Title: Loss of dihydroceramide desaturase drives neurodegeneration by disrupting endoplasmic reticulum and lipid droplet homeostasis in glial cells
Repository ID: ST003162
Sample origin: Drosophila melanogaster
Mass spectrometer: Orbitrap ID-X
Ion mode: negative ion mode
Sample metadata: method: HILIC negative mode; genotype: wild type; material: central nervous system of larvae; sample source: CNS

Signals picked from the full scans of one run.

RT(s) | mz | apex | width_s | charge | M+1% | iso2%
376 | 141.030 | 3.6e3 | 29 | - | - | -
376 | 162.982 | 3.4e3 | 14 | - | - | -
376 | 243.124 | 3.1e3 | 11 | - | - | -
376 | 105.046 | 2.9e3 | 20 | - | - | -
376 | 133.014 | 2.8e3 | 18 | - | - | -
376 | 165.067 | 2.5e3 | 12 | - | - | -
376 | 151.051 | 2.4e3 | 25 | - | - | -
376 | 99.009 | 2.3e3 | 16 | - | - | -
376 | 178.062 | 2.2e3 | 12 | - | - | -
376 | 159.066 | 1.9e3 | 43 | - | - | -
376 | 191.056 | 1.8e3 | 47 | - | - | -
378 | 76.970 | 2.1e4 | 49 | - | - | -
378 | 68.014 | 2.0e4 | 69 | - | - | -
378 | 141.021 | 1.7e4 | 40 | - | - | -
378 | 377.086 | 1.7e4 | 9 | - | - | -
378 | 85.277 | 1.6e4 | 9 | - | - | -
378 | 157.052 | 1.5e4 | 47 | - | - | -
378 | 255.229 | 1.5e4 | 21 | - | - | -
378 | 173.493 | 1.4e4 | 11 | - | - | -
378 | 401.130 | 1.4e4 | 7 | - | - | -
378 | 173.495 | 1.4e4 | 14 | - | - | -
378 | 148.040 | 1.4e4 | 27 | 1 | 17 | -
378 | 116.072 | 1.4e4 | 25 | - | - | -
378 | 134.047 | 1.3e4 | 23 | - | - | -
378 | 483.147 | 1.3e4 | 9 | - | - | -
378 | 293.176 | 1.2e4 | 12 | 1 | 18 | -
378 | 705.208 | 1.0e4 | 9 | - | - | -
378 | 121.029 | 9.8e3 | 16 | - | - | -
378 | 135.045 | 9.2e3 | 31 | - | - | -
378 | 125.900 | 8.6e3 | 29 | - | - | -
378 | 591.100 | 8.6e3 | 7 | - | - | -
378 | 112.051 | 8.1e3 | 12 | - | - | -
378 | 105.936 | 8.0e3 | 12 | - | - | -
378 | 379.083 | 7.7e3 | 7 | - | - | -
378 | 107.025 | 7.5e3 | 20 | - | - | -
378 | 283.259 | 7.5e3 | 11 | - | - | -
378 | 138.031 | 7.3e3 | 74 | - | - | -
378 | 132.020 | 7.3e3 | 18 | - | - | -
378 | 130.041 | 7.1e3 | 23 | - | - | -
378 | 279.233 | 6.8e3 | 11 | - | - | -
